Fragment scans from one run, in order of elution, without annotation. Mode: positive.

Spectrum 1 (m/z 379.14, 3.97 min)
199.1124 = 15; 215.1079 = 15; 315.1225 = 27; 316.1201 = 21; 333.1350 = 16; 361.1309 = 32; 362.1222 = 30; 362.1645 = 18; 363.1482 = 19; 379.1390 = 100

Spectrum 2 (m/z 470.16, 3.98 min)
100.1120 = 100; 371.1496 = 70; 389.1180 = 92; 389.1599 = 74; 399.1429 = 65; 407.1309 = 85; 417.1082 = 79; 435.1753 = 80; 447.3470 = 89; 453.1370 = 73

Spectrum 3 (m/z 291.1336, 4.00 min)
124.0757 = 38; 200.1074 = 8; 228.1019 = 9; 230.1187 = 13; 245.1290 = 84; 246.1094 = 19; 246.1352 = 12; 273.1238 = 42; 274.1040 = 29; 291.1324 = 100

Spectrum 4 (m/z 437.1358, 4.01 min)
109.0650 = 17; 267.1020 = 18; 357.1338 = 23; 373.1278 = 22; 375.1460 = 20; 401.1248 = 17; 403.1390 = 24; 419.1307 = 25; 420.1762 = 33; 437.1391 = 100

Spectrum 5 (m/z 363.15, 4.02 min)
211.1116 = 17; 215.1071 = 15; 257.1165 = 16; 299.1287 = 21; 317.1412 = 15; 318.1315 = 16; 327.1240 = 14; 345.1387 = 24; 346.1321 = 37; 363.1469 = 100

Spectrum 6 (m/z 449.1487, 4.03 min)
95.0493 = 92; 123.0807 = 60; 159.0807 = 59; 385.1294 = 70; 387.1472 = 71; 414.1654 = 55; 431.1348 = 82; 432.1780 = 94; 433.1536 = 65; 447.3494 = 100

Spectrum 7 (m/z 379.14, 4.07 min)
227.1072 = 17; 287.1267 = 16; 315.1224 = 19; 333.1352 = 19; 334.1299 = 18; 343.1189 = 18; 361.1321 = 28; 362.1195 = 25; 362.1659 = 24; 379.1393 = 100

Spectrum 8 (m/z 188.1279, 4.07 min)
83.0857 = 16; 97.1012 = 30; 107.0856 = 34; 124.1121 = 15; 125.0961 = 44; 135.0804 = 25; 142.1227 = 18; 153.0910 = 23; 170.1176 = 100; 171.1209 = 13

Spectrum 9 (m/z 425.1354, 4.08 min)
327.1229 = 30; 345.1330 = 40; 361.1283 = 31; 363.1453 = 33; 373.1270 = 33; 389.1199 = 32; 391.1415 = 57; 407.1317 = 34; 409.1523 = 40; 425.1342 = 100

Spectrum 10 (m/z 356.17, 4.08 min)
215.1061 = 51; 275.0919 = 52; 275.1273 = 75; 293.1048 = 62; 293.1350 = 68; 303.1221 = 66; 321.0965 = 87; 321.1332 = 100; 339.1047 = 48; 339.1438 = 83

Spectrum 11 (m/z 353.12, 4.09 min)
173.0958 = 25; 201.0910 = 26; 215.1063 = 26; 229.1224 = 28; 289.1082 = 35; 335.1118 = 33; 336.1085 = 31; 336.1458 = 50; 337.1295 = 35; 353.1219 = 100

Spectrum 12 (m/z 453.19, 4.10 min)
227.1069 = 37; 281.1167 = 42; 327.1220 = 38; 373.1285 = 60; 391.1369 = 57; 401.1223 = 41; 419.1289 = 92; 437.1449 = 61; 447.3470 = 46; 453.1847 = 100

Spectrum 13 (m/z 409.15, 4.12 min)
241.1226 = 25; 327.1220 = 26; 329.1384 = 31; 345.1347 = 26; 347.1496 = 22; 375.1484 = 26; 391.1415 = 43; 392.1320 = 41; 393.1596 = 30; 409.1488 = 100

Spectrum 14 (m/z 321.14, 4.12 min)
157.1012 = 22; 173.0962 = 23; 257.1154 = 23; 276.1243 = 22; 277.1527 = 25; 287.1393 = 36; 303.1281 = 32; 304.1181 = 42; 304.1549 = 23; 321.1372 = 100

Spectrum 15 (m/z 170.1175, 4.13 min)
79.0544 = 42; 83.0857 = 63; 97.1012 = 90; 100.1121 = 26; 107.0855 = 93; 124.1121 = 44; 125.0961 = 100; 135.0804 = 39; 142.1227 = 29; 170.1175 = 61

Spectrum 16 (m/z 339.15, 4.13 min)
201.0913 = 40; 262.1071 = 43; 275.1272 = 52; 276.1237 = 64; 294.1335 = 48; 303.1227 = 47; 304.1194 = 49; 321.0959 = 42; 321.1368 = 64; 322.1293 = 100

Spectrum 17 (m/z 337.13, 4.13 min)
173.0959 = 18; 231.1008 = 18; 273.1126 = 23; 292.1193 = 20; 305.1110 = 17; 319.1215 = 27; 320.1145 = 37; 320.1503 = 32; 321.1345 = 18; 337.1281 = 100

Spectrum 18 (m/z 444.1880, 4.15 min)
215.1073 = 32; 331.1166 = 33; 345.1336 = 57; 349.1293 = 36; 363.1472 = 48; 373.1269 = 39; 381.1181 = 34; 381.1624 = 39; 391.1408 = 100; 409.1551 = 90

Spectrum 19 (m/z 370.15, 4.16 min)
261.1126 = 53; 289.1071 = 73; 289.1429 = 53; 307.1175 = 99; 317.1022 = 48; 317.1387 = 56; 335.1124 = 100; 335.1489 = 76; 353.1212 = 90; 353.1663 = 44

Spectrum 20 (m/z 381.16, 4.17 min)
229.1217 = 25; 317.1389 = 36; 319.1185 = 26; 345.1349 = 25; 347.1115 = 30; 363.1476 = 39; 364.1389 = 43; 365.1183 = 26; 365.1637 = 30; 381.1560 = 100

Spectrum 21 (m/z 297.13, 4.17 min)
89.0598 = 39; 177.0912 = 38; 191.1065 = 46; 233.1161 = 36; 234.1123 = 39; 252.1228 = 40; 279.1222 = 45; 280.1187 = 88; 281.1385 = 38; 297.1294 = 100

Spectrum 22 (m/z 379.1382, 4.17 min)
227.1066 = 17; 315.1232 = 20; 333.1336 = 19; 345.1329 = 15; 361.1281 = 30; 361.1741 = 15; 362.1226 = 29; 362.1624 = 21; 363.1472 = 16; 379.1390 = 100

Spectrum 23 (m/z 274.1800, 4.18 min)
107.0853 = 3; 109.0646 = 3; 122.0600 = 3; 159.1175 = 3; 187.1111 = 3; 229.1226 = 3; 230.1177 = 4; 239.0909 = 2; 256.1699 = 3; 274.1799 = 100

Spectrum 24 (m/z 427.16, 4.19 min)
257.1171 = 51; 301.1427 = 51; 329.1385 = 53; 347.1118 = 61; 347.1501 = 65; 375.1024 = 50; 375.1468 = 70; 393.1114 = 100; 393.1633 = 81; 411.1203 = 53

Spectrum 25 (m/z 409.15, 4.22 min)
299.1292 = 21; 329.1383 = 22; 345.1355 = 29; 346.1305 = 23; 347.1514 = 21; 375.1468 = 32; 391.1400 = 39; 392.1302 = 32; 393.1613 = 24; 409.1474 = 100

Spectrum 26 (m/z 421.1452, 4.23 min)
95.0493 = 14; 311.1257 = 14; 357.1327 = 17; 358.1324 = 15; 359.1511 = 15; 375.1450 = 15; 403.1410 = 28; 404.1301 = 25; 405.1588 = 16; 421.1493 = 100

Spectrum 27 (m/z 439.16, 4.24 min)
213.0912 = 27; 297.1119 = 29; 357.1328 = 28; 359.1503 = 32; 387.1474 = 33; 405.1089 = 42; 405.1614 = 39; 422.1421 = 44; 423.1737 = 39; 439.1546 = 100

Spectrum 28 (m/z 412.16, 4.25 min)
243.1022 = 46; 285.1117 = 63; 313.1432 = 53; 331.1174 = 81; 349.1291 = 97; 359.1131 = 59; 359.1487 = 62; 377.1189 = 100; 377.1681 = 61; 395.1288 = 77

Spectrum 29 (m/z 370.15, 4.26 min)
243.1018 = 53; 261.1118 = 55; 289.1067 = 81; 289.1431 = 55; 307.1171 = 91; 317.1386 = 65; 335.1120 = 100; 335.1493 = 82; 353.1206 = 84; 353.1647 = 55

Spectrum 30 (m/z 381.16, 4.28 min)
257.1177 = 48; 299.1277 = 52; 301.1430 = 61; 317.1391 = 57; 345.1332 = 51; 347.1119 = 54; 347.1489 = 53; 363.1469 = 87; 364.1412 = 100; 365.1209 = 72

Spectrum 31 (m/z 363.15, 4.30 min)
95.0494 = 17; 100.0758 = 26; 109.0650 = 16; 119.0858 = 18; 299.1287 = 21; 318.1373 = 17; 345.1375 = 24; 346.1290 = 30; 346.1693 = 20; 363.1470 = 100

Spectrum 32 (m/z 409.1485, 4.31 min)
299.1274 = 26; 329.1384 = 24; 345.1343 = 29; 346.1322 = 24; 373.1265 = 24; 375.1466 = 37; 391.1403 = 37; 392.1288 = 34; 393.1584 = 38; 409.1479 = 100

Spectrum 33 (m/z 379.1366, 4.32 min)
269.1171 = 13; 297.1117 = 14; 315.1227 = 20; 333.1351 = 14; 343.1164 = 15; 361.1280 = 28; 362.1207 = 22; 362.1657 = 19; 363.1467 = 16; 379.1382 = 100

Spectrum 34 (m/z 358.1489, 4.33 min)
203.1065 = 46; 231.1022 = 48; 263.0899 = 45; 277.1068 = 89; 295.1156 = 80; 305.1007 = 54; 305.1377 = 51; 323.1123 = 100; 323.1488 = 65; 341.1217 = 55

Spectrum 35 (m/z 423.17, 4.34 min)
93.0699 = 20; 341.1395 = 20; 387.1429 = 25; 388.1428 = 20; 389.1159 = 20; 389.1657 = 23; 405.1594 = 40; 406.1536 = 37; 407.1275 = 23; 423.1684 = 100

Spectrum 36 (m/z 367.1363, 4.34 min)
287.1277 = 29; 303.1227 = 36; 305.1385 = 26; 321.1348 = 27; 333.1334 = 36; 349.1294 = 40; 350.1248 = 34; 350.1617 = 35; 351.1444 = 46; 367.1376 = 100

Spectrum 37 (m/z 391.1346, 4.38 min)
149.0235 = 100; 150.0271 = 9; 167.0343 = 9; 299.1275 = 6; 327.1234 = 8; 345.1357 = 6; 373.1255 = 10; 374.1190 = 7; 374.1665 = 8; 391.1377 = 53

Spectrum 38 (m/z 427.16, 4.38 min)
257.1168 = 55; 287.1271 = 47; 301.1429 = 47; 329.1381 = 75; 347.1130 = 56; 347.1486 = 73; 365.1224 = 61; 375.1458 = 93; 393.1102 = 100; 393.1613 = 97

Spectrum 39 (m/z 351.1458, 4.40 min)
274.1080 = 20; 287.1279 = 27; 288.1259 = 20; 305.1386 = 20; 315.1231 = 22; 319.1269 = 21; 320.1110 = 40; 333.1362 = 34; 334.1301 = 38; 351.1441 = 100

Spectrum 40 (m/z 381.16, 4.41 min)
201.0913 = 61; 215.1072 = 63; 257.1176 = 75; 301.1432 = 65; 317.1385 = 93; 347.1170 = 69; 347.1491 = 78; 363.1456 = 100; 364.1396 = 89; 365.1241 = 75

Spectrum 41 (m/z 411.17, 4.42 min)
227.1068 = 41; 241.1216 = 43; 331.1174 = 47; 349.1287 = 51; 377.1187 = 69; 377.1667 = 55; 393.1596 = 40; 394.1513 = 52; 395.1287 = 53; 411.1668 = 100

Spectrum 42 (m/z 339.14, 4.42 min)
166.0862 = 41; 187.1121 = 33; 215.1067 = 40; 257.1169 = 31; 275.1283 = 34; 276.1252 = 36; 294.1345 = 36; 321.1348 = 39; 322.1300 = 67; 339.1437 = 100

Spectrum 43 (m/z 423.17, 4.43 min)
341.1391 = 20; 343.1554 = 17; 360.1490 = 17; 361.1281 = 21; 388.1440 = 17; 389.1171 = 19; 405.1585 = 35; 406.1525 = 28; 407.1283 = 21; 423.1692 = 100

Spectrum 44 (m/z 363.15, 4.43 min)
159.0801 = 13; 169.1013 = 12; 171.1166 = 12; 271.1327 = 13; 299.1283 = 17; 317.1395 = 15; 345.1369 = 22; 346.1295 = 22; 346.1649 = 14; 363.1452 = 100

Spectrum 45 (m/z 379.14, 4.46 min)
227.1078 = 14; 315.1231 = 22; 333.1337 = 18; 343.1184 = 15; 361.1257 = 20; 361.1738 = 15; 362.1204 = 20; 362.1657 = 23; 363.1448 = 17; 379.1382 = 100

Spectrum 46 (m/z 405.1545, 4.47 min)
93.0700 = 11; 95.0493 = 11; 159.0803 = 10; 216.1747 = 11; 341.1394 = 12; 360.1469 = 13; 369.1342 = 10; 387.1447 = 21; 388.1384 = 17; 405.1548 = 100

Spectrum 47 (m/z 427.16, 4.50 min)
301.1430 = 44; 319.1174 = 47; 329.1384 = 65; 347.1118 = 58; 347.1498 = 76; 357.1338 = 45; 365.1203 = 44; 375.1455 = 90; 393.1082 = 84; 393.1613 = 100

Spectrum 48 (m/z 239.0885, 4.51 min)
93.0701 = 9; 107.0856 = 10; 119.0857 = 12; 133.1013 = 13; 161.0960 = 10; 175.1117 = 11; 179.0703 = 9; 179.1064 = 11; 221.1155 = 10; 239.0892 = 100

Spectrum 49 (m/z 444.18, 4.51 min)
95.0493 = 49; 109.0650 = 52; 141.0548 = 55; 303.1221 = 59; 331.1174 = 42; 345.1333 = 69; 349.1276 = 56; 363.1457 = 73; 391.1369 = 88; 409.1483 = 100

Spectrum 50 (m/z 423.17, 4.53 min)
271.1327 = 19; 299.1279 = 18; 313.1430 = 19; 359.1502 = 24; 378.1551 = 17; 389.1176 = 19; 405.1597 = 29; 406.1450 = 22; 407.1348 = 19; 423.1674 = 100

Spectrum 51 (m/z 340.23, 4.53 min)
203.1067 = 62; 231.1017 = 66; 259.0964 = 58; 259.1331 = 66; 277.1071 = 100; 305.1020 = 58; 305.1380 = 76; 322.1305 = 60; 323.1125 = 88; 323.1501 = 68

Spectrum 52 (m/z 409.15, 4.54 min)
257.1174 = 26; 301.1436 = 31; 329.1385 = 36; 345.1344 = 39; 347.1500 = 34; 373.1260 = 30; 375.1448 = 41; 391.1375 = 38; 392.1291 = 30; 409.1465 = 100

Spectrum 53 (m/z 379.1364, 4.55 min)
227.1074 = 19; 241.1223 = 18; 315.1234 = 19; 333.1329 = 19; 334.1668 = 19; 347.1193 = 19; 361.1257 = 23; 362.1190 = 20; 362.1656 = 24; 379.1381 = 100

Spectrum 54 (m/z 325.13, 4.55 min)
89.0597 = 49; 133.0859 = 43; 215.1064 = 35; 261.1113 = 34; 291.1226 = 37; 307.1176 = 37; 308.1137 = 41; 308.1508 = 34; 309.1326 = 37; 325.1257 = 100

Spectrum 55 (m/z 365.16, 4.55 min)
259.1322 = 27; 301.1450 = 33; 319.1578 = 24; 320.1526 = 25; 329.1404 = 28; 347.1174 = 26; 347.1499 = 43; 348.1482 = 51; 349.1262 = 25; 365.1627 = 100

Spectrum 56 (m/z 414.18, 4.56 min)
215.1066 = 35; 273.1117 = 37; 287.1276 = 40; 315.1224 = 45; 319.1180 = 39; 333.1333 = 82; 351.1444 = 50; 361.1285 = 64; 379.1382 = 100; 397.1500 = 58

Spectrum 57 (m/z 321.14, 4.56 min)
151.0756 = 73; 173.0965 = 87; 187.1119 = 74; 215.1072 = 64; 229.1224 = 66; 257.1172 = 66; 275.1294 = 64; 303.1256 = 85; 304.1191 = 100; 304.1528 = 83

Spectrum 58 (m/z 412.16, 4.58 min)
285.1116 = 46; 303.1220 = 48; 313.1433 = 46; 331.1173 = 67; 331.1540 = 62; 349.1286 = 86; 359.1493 = 65; 377.1229 = 100; 377.1607 = 95; 395.1285 = 91

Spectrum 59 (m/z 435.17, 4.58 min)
95.0490 = 17; 109.0648 = 18; 123.0805 = 17; 137.0600 = 16; 325.1441 = 16; 371.1509 = 16; 401.1595 = 16; 417.1571 = 19; 418.1507 = 25; 435.1715 = 100

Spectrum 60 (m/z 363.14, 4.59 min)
123.0805 = 13; 171.1168 = 14; 299.1274 = 19; 317.1384 = 17; 318.1374 = 15; 327.1232 = 15; 345.1350 = 26; 346.1297 = 28; 346.1679 = 20; 363.1433 = 100

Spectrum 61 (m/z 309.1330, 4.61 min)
175.1116 = 24; 203.1065 = 32; 231.1003 = 25; 245.1162 = 27; 246.1118 = 24; 264.1215 = 32; 291.1247 = 38; 292.1188 = 51; 292.1556 = 27; 309.1327 = 100

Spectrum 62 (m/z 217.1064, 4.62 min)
83.0493 = 18; 89.0598 = 12; 101.0598 = 15; 111.0441 = 67; 129.0546 = 21; 155.0704 = 100; 156.0738 = 13; 173.0810 = 92; 174.0842 = 11; 217.1072 = 70

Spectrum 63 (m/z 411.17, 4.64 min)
213.1599 = 100; 331.1543 = 66; 359.1497 = 76; 375.1454 = 64; 377.1224 = 86; 377.1607 = 93; 393.1567 = 68; 394.1497 = 65; 395.1272 = 74; 395.1800 = 59

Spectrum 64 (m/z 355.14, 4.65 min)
117.0547 = 40; 163.1329 = 59; 203.1067 = 36; 231.1008 = 36; 275.1274 = 51; 303.1221 = 38; 321.1333 = 68; 337.1279 = 35; 339.1445 = 53; 355.1357 = 100

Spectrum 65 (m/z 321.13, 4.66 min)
173.0959 = 22; 187.1115 = 20; 215.1059 = 24; 229.1223 = 21; 257.1162 = 19; 275.1285 = 27; 303.1260 = 28; 304.1198 = 22; 304.1557 = 24; 321.1342 = 100

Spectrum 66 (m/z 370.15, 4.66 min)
215.1070 = 56; 247.0958 = 51; 289.1065 = 64; 289.1430 = 85; 307.1170 = 71; 317.1379 = 77; 335.1115 = 100; 335.1490 = 97; 353.1221 = 68; 353.1601 = 72

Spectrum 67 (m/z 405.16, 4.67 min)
109.0650 = 15; 119.0855 = 15; 121.0652 = 14; 171.1169 = 13; 216.1750 = 28; 341.1385 = 15; 369.1325 = 13; 387.1422 = 23; 388.1356 = 16; 405.1549 = 100

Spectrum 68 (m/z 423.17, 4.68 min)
253.1229 = 22; 299.1274 = 27; 313.1440 = 22; 359.1503 = 33; 387.1427 = 25; 389.1160 = 30; 389.1656 = 29; 405.1609 = 33; 406.1504 = 28; 423.1676 = 100

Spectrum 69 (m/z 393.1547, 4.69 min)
241.1226 = 21; 287.1279 = 22; 311.1276 = 21; 329.1389 = 34; 347.1491 = 21; 348.1464 = 23; 359.1512 = 22; 375.1449 = 44; 376.1390 = 32; 393.1541 = 100

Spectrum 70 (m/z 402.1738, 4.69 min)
95.0493 = 43; 163.0753 = 50; 189.0912 = 49; 275.1285 = 64; 289.1070 = 45; 303.1225 = 70; 307.1180 = 46; 321.1332 = 68; 349.1283 = 96; 367.1414 = 100

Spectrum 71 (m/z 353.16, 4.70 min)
215.1073 = 46; 229.1219 = 45; 289.1431 = 49; 317.1389 = 49; 319.1177 = 47; 335.1124 = 39; 335.1513 = 56; 336.1465 = 57; 337.1286 = 47; 353.1594 = 100

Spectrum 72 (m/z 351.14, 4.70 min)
227.1069 = 24; 241.1228 = 26; 269.1171 = 24; 287.1279 = 35; 288.1267 = 23; 305.1389 = 30; 306.1353 = 28; 333.1353 = 42; 334.1305 = 36; 351.1447 = 100

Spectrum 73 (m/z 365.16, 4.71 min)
171.1168 = 29; 215.1075 = 27; 227.1072 = 29; 241.1225 = 30; 301.1431 = 47; 319.1544 = 26; 320.1501 = 26; 347.1523 = 51; 348.1474 = 46; 365.1609 = 100

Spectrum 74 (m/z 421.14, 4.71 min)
109.0649 = 13; 157.1012 = 13; 311.1273 = 13; 357.1348 = 19; 359.1512 = 18; 375.1440 = 13; 403.1340 = 22; 404.1766 = 13; 405.1549 = 12; 421.1436 = 100

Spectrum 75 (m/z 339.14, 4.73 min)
163.1329 = 30; 187.1121 = 29; 215.1074 = 34; 229.1227 = 30; 261.1128 = 29; 275.1279 = 35; 303.1224 = 30; 321.1338 = 41; 322.1303 = 49; 339.1428 = 100

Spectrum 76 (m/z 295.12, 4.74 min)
103.0755 = 31; 133.1010 = 25; 161.0966 = 32; 203.1067 = 30; 231.1019 = 34; 249.1117 = 36; 250.1435 = 26; 278.1029 = 28; 278.1393 = 39; 295.1157 = 100

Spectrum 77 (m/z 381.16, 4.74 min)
229.1223 = 72; 257.1175 = 71; 271.1327 = 68; 299.1277 = 75; 301.1434 = 66; 317.1386 = 97; 345.1344 = 79; 347.1501 = 87; 363.1435 = 100; 365.1651 = 67

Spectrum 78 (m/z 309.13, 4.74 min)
203.1068 = 35; 217.1224 = 31; 245.1169 = 36; 246.1143 = 30; 263.1270 = 29; 264.1237 = 31; 291.1236 = 46; 292.1197 = 54; 292.1554 = 28; 309.1326 = 100

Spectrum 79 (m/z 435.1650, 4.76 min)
95.0493 = 16; 135.0808 = 14; 283.1324 = 14; 371.1487 = 18; 372.1472 = 15; 399.1439 = 15; 401.1610 = 13; 417.1523 = 25; 418.1450 = 20; 435.1664 = 100

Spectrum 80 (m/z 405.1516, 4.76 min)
95.0494 = 13; 109.0649 = 11; 119.0857 = 12; 216.1752 = 25; 341.1390 = 12; 359.1501 = 12; 360.1473 = 11; 369.1342 = 10; 387.1438 = 20; 405.1544 = 100

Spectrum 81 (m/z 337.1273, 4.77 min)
159.1171 = 23; 245.1163 = 25; 273.1158 = 25; 273.1468 = 29; 319.1185 = 34; 319.1553 = 26; 320.1137 = 25; 320.1513 = 38; 321.1339 = 30; 337.1271 = 100

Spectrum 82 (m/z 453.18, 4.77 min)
373.1675 = 26; 389.1630 = 35; 391.1345 = 29; 401.1232 = 28; 419.1328 = 38; 419.1826 = 35; 436.1572 = 32; 437.1447 = 27; 447.3462 = 30; 453.1761 = 100

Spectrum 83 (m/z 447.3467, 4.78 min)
93.0701 = 72; 95.0494 = 81; 111.0444 = 76; 123.0806 = 85; 135.0808 = 82; 147.0807 = 72; 215.1073 = 78; 353.1234 = 72; 367.1392 = 79; 430.1550 = 100

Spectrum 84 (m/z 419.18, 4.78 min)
109.0652 = 80; 121.0649 = 65; 123.0806 = 70; 131.0856 = 65; 135.0806 = 75; 161.0965 = 61; 203.1067 = 68; 273.1672 = 70; 401.1648 = 100; 402.1573 = 66

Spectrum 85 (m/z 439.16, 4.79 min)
109.0649 = 45; 241.1230 = 50; 313.1428 = 42; 315.1222 = 48; 359.1497 = 80; 375.1467 = 42; 387.1451 = 69; 405.1580 = 100; 421.1487 = 42; 423.1688 = 59

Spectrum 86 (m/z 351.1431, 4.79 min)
157.1013 = 21; 227.1075 = 21; 259.1326 = 20; 287.1276 = 33; 305.1379 = 30; 315.1224 = 22; 333.1352 = 33; 334.1298 = 35; 334.1650 = 25; 351.1439 = 100

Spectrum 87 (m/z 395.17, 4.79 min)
271.1334 = 37; 315.1227 = 39; 331.1540 = 34; 333.1336 = 38; 361.1267 = 54; 377.1166 = 37; 377.1640 = 42; 378.1582 = 48; 379.1374 = 51; 395.1700 = 100

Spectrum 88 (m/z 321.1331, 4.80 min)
157.1016 = 16; 201.0911 = 18; 215.1059 = 26; 229.1213 = 19; 275.1284 = 28; 303.1244 = 31; 303.1609 = 19; 304.1213 = 27; 304.1516 = 28; 321.1337 = 100

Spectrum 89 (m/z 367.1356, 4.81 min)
243.1381 = 29; 257.1171 = 28; 287.1277 = 34; 303.1229 = 38; 321.1336 = 31; 333.1331 = 36; 336.1084 = 29; 349.1297 = 35; 351.1438 = 47; 367.1371 = 100

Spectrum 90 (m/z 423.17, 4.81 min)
89.0598 = 27; 343.1548 = 29; 359.1497 = 25; 388.1394 = 26; 389.1155 = 24; 389.1645 = 37; 405.1519 = 32; 406.1526 = 30; 407.1259 = 24; 423.1643 = 100

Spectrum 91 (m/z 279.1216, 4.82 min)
113.0598 = 24; 159.0811 = 24; 173.0962 = 36; 191.1070 = 27; 233.1151 = 31; 234.1125 = 47; 261.1101 = 32; 262.1082 = 38; 262.1412 = 38; 279.1217 = 100

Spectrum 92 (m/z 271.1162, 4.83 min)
107.0854 = 6; 109.0648 = 7; 121.1012 = 6; 161.0959 = 6; 207.1017 = 8; 209.1165 = 6; 237.1122 = 7; 253.1055 = 6; 255.1232 = 9; 271.1153 = 100

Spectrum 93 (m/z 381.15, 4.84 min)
229.1226 = 38; 301.1431 = 33; 317.1385 = 33; 319.1534 = 35; 347.1496 = 52; 363.1446 = 45; 364.1387 = 34; 365.1197 = 34; 365.1627 = 46; 381.1537 = 100

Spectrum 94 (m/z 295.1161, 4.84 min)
103.0755 = 54; 161.0962 = 36; 189.0910 = 34; 203.1071 = 32; 231.1022 = 33; 249.1113 = 26; 277.1043 = 27; 278.1041 = 29; 278.1385 = 39; 295.1157 = 100

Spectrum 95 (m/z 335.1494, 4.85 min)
109.0650 = 22; 157.1015 = 23; 229.1222 = 21; 243.1365 = 26; 271.1327 = 35; 289.1435 = 24; 290.1404 = 21; 317.1406 = 36; 318.1360 = 37; 335.1492 = 100

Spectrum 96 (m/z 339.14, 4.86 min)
89.0599 = 46; 103.0754 = 31; 187.1116 = 33; 229.1227 = 43; 275.1278 = 53; 303.1230 = 36; 321.1354 = 41; 322.1295 = 51; 323.1503 = 38; 339.1423 = 100

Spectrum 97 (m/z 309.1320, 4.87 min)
175.1119 = 29; 203.1063 = 35; 217.1226 = 36; 245.1160 = 41; 246.1126 = 34; 263.1282 = 37; 264.1249 = 31; 291.1234 = 42; 292.1193 = 44; 309.1324 = 100

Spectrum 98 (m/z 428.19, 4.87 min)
241.1225 = 41; 287.1277 = 45; 329.1381 = 73; 333.1334 = 46; 347.1117 = 51; 347.1500 = 72; 365.1630 = 57; 375.1444 = 78; 393.1567 = 100; 411.1727 = 41

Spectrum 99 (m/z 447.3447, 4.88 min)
81.0703 = 70; 83.0494 = 78; 95.0493 = 94; 97.0651 = 70; 109.0649 = 79; 137.0600 = 66; 167.0707 = 69; 429.1593 = 100; 430.1566 = 93; 447.3480 = 94

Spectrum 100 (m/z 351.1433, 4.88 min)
157.1015 = 23; 161.0961 = 27; 241.1217 = 29; 245.1170 = 25; 287.1280 = 37; 305.1391 = 24; 315.1220 = 23; 333.1344 = 33; 334.1299 = 36; 351.1432 = 100

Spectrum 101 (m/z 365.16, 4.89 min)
157.1015 = 23; 241.1228 = 25; 301.1431 = 36; 319.1548 = 24; 329.1389 = 28; 331.1543 = 26; 343.1127 = 43; 347.1509 = 38; 348.1470 = 39; 365.1593 = 100

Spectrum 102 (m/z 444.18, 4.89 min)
87.0441 = 62; 89.0598 = 91; 327.1245 = 50; 331.1173 = 51; 345.1326 = 68; 363.1435 = 87; 373.1245 = 54; 381.1574 = 60; 391.1359 = 93; 409.1488 = 100

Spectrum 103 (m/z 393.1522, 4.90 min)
227.1075 = 12; 311.1273 = 15; 329.1378 = 21; 347.1489 = 13; 357.1346 = 12; 359.1503 = 12; 375.1446 = 24; 376.1381 = 18; 377.1616 = 16; 393.1530 = 100

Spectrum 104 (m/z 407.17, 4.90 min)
241.1223 = 22; 255.1389 = 23; 343.1548 = 20; 345.1347 = 17; 373.1283 = 18; 389.1225 = 18; 389.1632 = 26; 390.1570 = 25; 391.1340 = 22; 407.1704 = 100

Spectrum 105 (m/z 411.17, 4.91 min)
287.1273 = 56; 313.1426 = 55; 331.1165 = 51; 331.1539 = 82; 349.1279 = 53; 359.1496 = 74; 377.1215 = 83; 377.1603 = 100; 394.1517 = 54; 395.1786 = 58

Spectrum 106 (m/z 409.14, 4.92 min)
283.1321 = 46; 285.1120 = 47; 301.1429 = 44; 329.1382 = 72; 345.1333 = 50; 347.1489 = 55; 375.1429 = 100; 391.1366 = 69; 392.1797 = 46; 393.1551 = 82

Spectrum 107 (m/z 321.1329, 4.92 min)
145.1011 = 17; 187.1123 = 17; 215.1066 = 17; 229.1223 = 16; 257.1159 = 20; 275.1284 = 19; 303.1262 = 28; 304.1228 = 19; 304.1561 = 21; 321.1330 = 100

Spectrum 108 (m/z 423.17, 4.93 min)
89.0598 = 30; 133.0860 = 19; 343.1559 = 22; 359.1510 = 23; 387.1427 = 27; 389.1235 = 20; 389.1656 = 24; 405.1562 = 28; 406.1499 = 25; 423.1639 = 100

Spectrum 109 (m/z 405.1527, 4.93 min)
83.0494 = 10; 109.0650 = 9; 135.0799 = 11; 215.1071 = 9; 216.1749 = 16; 341.1382 = 10; 359.1478 = 11; 387.1412 = 16; 388.1357 = 11; 405.1540 = 100

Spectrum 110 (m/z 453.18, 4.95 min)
215.1067 = 52; 283.1318 = 53; 313.1431 = 53; 373.1676 = 70; 391.1309 = 59; 391.1807 = 59; 401.1635 = 77; 419.1295 = 65; 419.1790 = 100; 447.3484 = 64

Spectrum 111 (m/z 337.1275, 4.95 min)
157.1013 = 19; 187.1119 = 19; 229.1223 = 21; 273.1119 = 20; 315.1165 = 28; 319.1181 = 20; 319.1550 = 25; 320.1513 = 28; 321.1334 = 19; 337.1263 = 100

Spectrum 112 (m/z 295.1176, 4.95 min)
161.0963 = 23; 189.0911 = 25; 189.1271 = 21; 203.1069 = 24; 231.1019 = 27; 249.1112 = 25; 250.1429 = 25; 277.1424 = 22; 278.1389 = 40; 295.1153 = 100

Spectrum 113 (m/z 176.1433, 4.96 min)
120.0808 = 100; 121.0842 = 11; 176.1434 = 28

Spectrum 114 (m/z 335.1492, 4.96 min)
183.1171 = 15; 229.1222 = 16; 243.1376 = 19; 271.1327 = 20; 287.1389 = 18; 289.1440 = 19; 290.1412 = 17; 317.1389 = 22; 318.1355 = 25; 335.1482 = 100

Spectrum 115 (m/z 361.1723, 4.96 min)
89.0598 = 54; 119.0853 = 59; 257.1176 = 66; 271.1330 = 65; 299.1279 = 87; 317.1390 = 76; 345.1339 = 100; 345.1718 = 58; 346.1288 = 81; 346.1690 = 93

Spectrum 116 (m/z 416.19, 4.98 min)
165.0910 = 60; 229.1214 = 50; 257.1172 = 51; 317.1379 = 59; 335.1116 = 47; 335.1477 = 65; 345.1328 = 50; 353.1663 = 67; 363.1454 = 65; 381.1568 = 100

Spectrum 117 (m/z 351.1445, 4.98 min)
199.1122 = 18; 241.1221 = 19; 259.1331 = 19; 287.1278 = 28; 305.1382 = 24; 333.1338 = 30; 334.1302 = 27; 334.1668 = 20; 335.1501 = 20; 351.1428 = 100

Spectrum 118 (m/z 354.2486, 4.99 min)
163.1329 = 71; 203.1068 = 49; 231.1017 = 47; 245.1174 = 55; 273.1121 = 70; 291.1226 = 89; 319.1176 = 84; 319.1541 = 67; 337.1283 = 100; 337.1649 = 53

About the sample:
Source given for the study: environmental samples
Mass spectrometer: Q Exactive
Preparation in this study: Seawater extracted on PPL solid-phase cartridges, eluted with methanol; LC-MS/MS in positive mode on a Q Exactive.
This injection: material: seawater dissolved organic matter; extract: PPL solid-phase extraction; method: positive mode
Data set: Marine DOM Hawaii K-Bay Survey
Tags: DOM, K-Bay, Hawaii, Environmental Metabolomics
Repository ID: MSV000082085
